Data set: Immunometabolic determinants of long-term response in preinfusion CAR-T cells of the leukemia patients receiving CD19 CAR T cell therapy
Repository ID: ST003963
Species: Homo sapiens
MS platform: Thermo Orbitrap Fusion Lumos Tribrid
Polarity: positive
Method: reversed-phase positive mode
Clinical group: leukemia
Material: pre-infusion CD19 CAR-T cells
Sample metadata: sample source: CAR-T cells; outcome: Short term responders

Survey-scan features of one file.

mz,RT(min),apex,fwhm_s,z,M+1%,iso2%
113.9636,7.69,9.5e5,6,-,-,-
251.1827,7.69,8.7e5,27,1,17,-
111.0201,7.69,5.5e5,3,-,-,-
258.2791,7.69,2.4e5,3,-,-,-
367.2300,7.69,1.6e5,29,-,-,-
273.1881,7.70,5.5e5,54,-,-,-
309.1859,7.70,5.0e5,25,1,17,-
318.3005,7.70,1.7e5,3,-,-,-
415.2118,7.71,6.2e5,4,1,28,-
437.1937,7.71,4.6e5,3,1,28,-
124.0867,7.72,4.6e5,2,-,-,-
139.9878,7.73,6.0e5,22,-,-,-
265.1040,7.73,2.8e5,3,-,-,-
270.3156,7.73,2.5e5,3,-,-,-
124.0523,7.74,1.1e6,14,-,-,-
470.2593,7.74,8.2e5,3,1,33,7
116.0525,7.75,6.9e5,4,-,-,-
113.9635,7.76,1.0e6,3,-,-,-
257.1743,7.76,4.1e5,37,-,-,-
307.1884,7.76,2.8e5,12,-,-,-
226.1228,7.77,7.0e5,3,-,-,-
267.1956,7.77,4.0e5,12,1,21,-
213.1306,7.77,2.6e5,33,-,-,-
111.0201,7.77,6.2e5,4,-,-,-
123.0552,7.78,9.3e5,6,-,-,-
708.4171,7.78,1.7e5,3,-,-,-
541.2989,7.79,3.5e5,3,1,33,-
177.0547,7.79,2.9e5,4,-,-,-
272.2585,7.79,2.2e5,3,-,-,-
118.0862,7.80,1.4e6,82,-,-,-
113.9636,7.80,1.1e6,6,-,-,-
149.0234,7.80,5.3e5,4,-,-,-
316.3212,7.80,5.1e5,3,1,27,-
536.3435,7.80,2.2e5,3,-,-,-
121.1011,7.80,1.8e5,251,-,-,-
209.1536,7.81,1.5e5,9,-,-,-
116.0525,7.82,7.2e5,4,-,-,-
282.2793,7.83,9.4e5,3,1,21,-
300.2899,7.83,4.0e5,3,-,-,-
378.2122,7.85,1.8e5,7,-,-,-
421.3175,7.86,1.1e6,3,1,23,-
292.2019,7.86,3.5e5,3,-,-,-
434.3126,7.86,3.3e5,3,-,-,-
432.2382,7.86,3.1e5,3,1,28,-
178.2855,7.86,2.9e5,6,-,-,-
460.2696,7.86,1.6e5,2,-,-,-
139.9878,7.87,7.5e5,8,-,-,-
419.3018,7.87,6.1e5,3,1,23,-
437.1937,7.87,3.8e5,3,1,26,-
124.0869,7.88,6.6e5,6,-,-,-
304.3000,7.88,4.7e5,3,1,32,-
316.3213,7.88,3.4e5,3,-,-,-
311.1856,7.89,1.0e6,3,1,22,27
327.0084,7.89,8.1e5,5,1,11,90
237.1851,7.89,8.1e5,4,1,16,-
333.1675,7.89,4.7e5,3,-,-,-
209.1172,7.89,2.4e5,4,-,-,-
237.1122,7.89,1.8e5,3,-,-,-
255.1953,7.90,5.9e5,4,1,18,-
256.2999,7.91,7.5e5,3,1,15,-
269.2112,7.91,2.3e5,5,-,-,-
331.0023,7.91,2.2e5,6,-,-,-
258.2791,7.91,1.7e5,2,-,-,-
144.9822,7.92,7.1e5,24,-,-,-
362.2176,7.92,6.0e5,6,1,23,-
502.2933,7.92,1.7e5,5,-,-,-
423.1993,7.94,3.8e5,3,1,20,-
453.1887,7.94,2.0e5,6,-,-,-
418.2439,7.95,1.3e6,3,1,21,-
123.0552,7.95,8.2e5,9,-,-,-
401.2172,7.95,5.5e5,3,1,25,-
178.2854,7.95,3.3e5,2,-,-,-
530.2344,7.97,2.3e5,3,1,45,-
111.0201,8.00,8.1e5,11,-,-,-
113.9635,8.01,1.2e6,5,-,-,-
283.1903,8.01,2.4e5,4,-,-,-
141.9586,8.02,7.3e5,36,-,-,-
321.3154,8.02,3.3e5,27,1,25,-
118.0862,8.04,1.4e6,13,-,-,-
111.0201,8.04,8.8e5,2,-,-,-
385.3468,8.04,3.1e5,2,-,-,-
285.0944,8.05,1.5e5,3,-,-,-
113.9636,8.06,1.2e6,19,-,-,-
178.2860,8.06,4.6e5,2,-,-,-
448.2179,8.06,2.5e5,3,-,-,-
325.1809,8.06,2.1e5,19,-,-,-
193.1223,8.06,1.9e5,87,-,-,-
331.1307,8.07,1.4e6,3,1,18,-
297.2426,8.07,1.2e6,4,1,24,-
337.2352,8.07,7.6e5,4,1,23,-
404.2199,8.07,6.5e5,3,-,-,-
279.2320,8.07,4.8e5,4,1,25,-
378.2124,8.07,4.4e5,3,-,-,-
483.2493,8.07,3.4e5,2,-,-,-
285.1881,8.07,2.7e5,19,-,-,-
818.4237,8.07,2.4e5,2,-,-,-
445.2462,8.07,2.2e5,4,-,-,-
132.0807,8.07,1.7e5,3,-,-,-
105.0698,8.07,1.5e5,4,-,-,-
458.2539,8.08,1.2e6,3,1,29,-
446.2538,8.08,1.2e6,3,1,31,-
397.2010,8.08,1.0e6,4,1,26,-
846.4418,8.08,9.4e5,2,1,54,-
295.1177,8.08,8.5e5,4,1,21,-
330.3369,8.08,8.4e5,2,1,23,-
118.0651,8.08,6.3e5,5,-,-,-
107.0855,8.08,4.4e5,4,-,-,-
823.3790,8.08,4.2e5,2,1,37,-
851.3972,8.08,3.5e5,3,1,57,-
727.3876,8.08,2.6e5,3,-,-,-
642.6661,8.08,2.2e5,62,-,-,-
115.0541,8.08,2.1e5,4,-,-,-
117.0698,8.08,2.0e5,4,-,-,-
425.1493,8.08,1.8e5,4,-,-,-
103.8020,8.08,1.7e5,3,-,-,-
116.0525,8.09,8.0e5,17,-,-,-
298.3470,8.09,6.5e5,2,-,-,-
722.4323,8.09,3.8e5,4,1,42,-
178.2826,8.10,5.3e5,4,-,-,-
124.0523,8.12,1.0e6,4,-,-,-
235.1330,8.12,2.9e5,4,-,-,-
250.1188,8.13,2.2e5,3,-,-,-
295.1905,8.13,1.7e5,5,-,-,-
427.2671,8.14,1.9e5,4,-,-,-
802.6627,8.14,3.3e5,57,-,-,-
612.6284,8.14,1.9e5,50,-,-,-
415.0373,8.15,1.7e5,5,-,-,-
431.0683,8.15,1.6e5,4,-,-,-
489.0713,8.15,1.6e5,3,1,42,-
269.1650,8.15,1.5e5,2,-,-,-
550.3592,8.15,1.5e5,3,-,-,-
154.9902,8.16,6.0e5,71,-,-,-
485.2383,8.16,1.6e5,3,-,-,-
628.1847,8.17,4.5e5,3,-,-,-
124.0523,8.18,9.3e5,6,-,-,-
378.2123,8.19,2.4e5,4,-,-,-
371.3269,8.19,2.0e5,4,-,-,-
268.2634,8.19,1.8e5,4,-,-,-
383.1679,8.19,1.6e5,3,-,-,-
355.0701,8.20,7.4e5,4,1,27,16
139.9878,8.21,1.1e6,20,-,-,-
178.2832,8.22,4.1e5,5,-,-,-
116.0525,8.23,8.6e5,5,-,-,-
172.1695,8.23,3.3e5,3,-,-,-
259.2088,8.23,2.0e5,36,-,-,-
332.3314,8.24,7.1e5,3,1,19,-
141.9585,8.24,6.9e5,5,-,-,-
369.2621,8.24,1.6e5,9,-,-,-
453.1677,8.24,7.0e5,6,1,30,-
131.1178,8.24,5.5e5,201,-,-,-
159.9691,8.24,1.5e5,56,-,-,-
139.9877,8.25,1.1e6,3,-,-,-
633.1395,8.25,4.9e5,3,1,25,-
605.5505,8.25,2.2e5,61,-,-,-
611.1573,8.26,1.4e6,3,1,25,-
227.2007,8.26,8.4e5,3,1,15,-
123.0552,8.26,7.9e5,78,-,-,-
191.1795,8.26,2.9e5,5,-,-,-
135.1167,8.26,2.0e5,11,-,-,-
400.3424,8.27,1.4e6,3,1,25,-
251.1279,8.27,5.8e5,3,-,-,-
110.0199,8.28,3.2e5,65,-,-,-
119.0855,8.29,1.4e6,6,1,10,-
460.2697,8.29,1.0e6,3,1,21,-
473.2648,8.29,5.7e5,3,1,27,-
488.3009,8.29,4.8e5,3,1,40,-
135.0803,8.29,4.4e5,6,-,-,-
446.2540,8.29,2.0e5,5,-,-,-
397.2011,8.29,1.9e5,6,1,42,-
281.1385,8.30,6.1e5,5,1,14,-
629.5506,8.30,3.7e5,64,-,-,-
313.2376,8.30,3.1e5,6,-,-,-
851.3978,8.30,3.0e5,6,1,53,-
439.1996,8.30,2.9e5,7,-,-,-
195.1016,8.30,2.5e5,5,-,-,-
284.3312,8.30,2.4e5,3,-,-,-
502.2933,8.30,2.3e5,3,-,-,-
355.2665,8.30,2.0e5,29,-,-,-
295.1174,8.30,1.7e5,6,-,-,-
277.2163,8.30,1.6e5,8,-,-,-
178.2861,8.31,3.0e5,5,-,-,-
295.2270,8.32,1.3e6,5,1,20,-
335.2197,8.32,5.9e5,5,-,-,-
288.2535,8.32,4.2e5,3,-,-,-
149.0598,8.32,2.2e5,4,-,-,-
378.2125,8.32,1.0e6,3,-,-,-
736.4483,8.32,4.5e5,5,1,40,-
112.0178,8.32,4.4e5,35,-,-,-
169.9772,8.32,2.4e5,60,-,-,-
376.3059,8.32,1.9e5,6,-,-,-
464.3584,8.33,2.0e5,5,-,-,-
420.3323,8.33,1.8e5,6,1,43,-
426.3582,8.34,6.3e5,3,1,35,-
186.1854,8.34,1.8e5,5,-,-,-
349.1987,8.34,1.7e5,2,-,-,-
170.0963,8.35,2.0e5,3,-,-,-
116.0525,8.36,1.2e6,10,-,-,-
124.0523,8.36,9.0e5,8,1,8,-
392.2547,8.39,9.4e5,3,1,24,-
182.9853,8.39,9.0e5,75,-,-,-
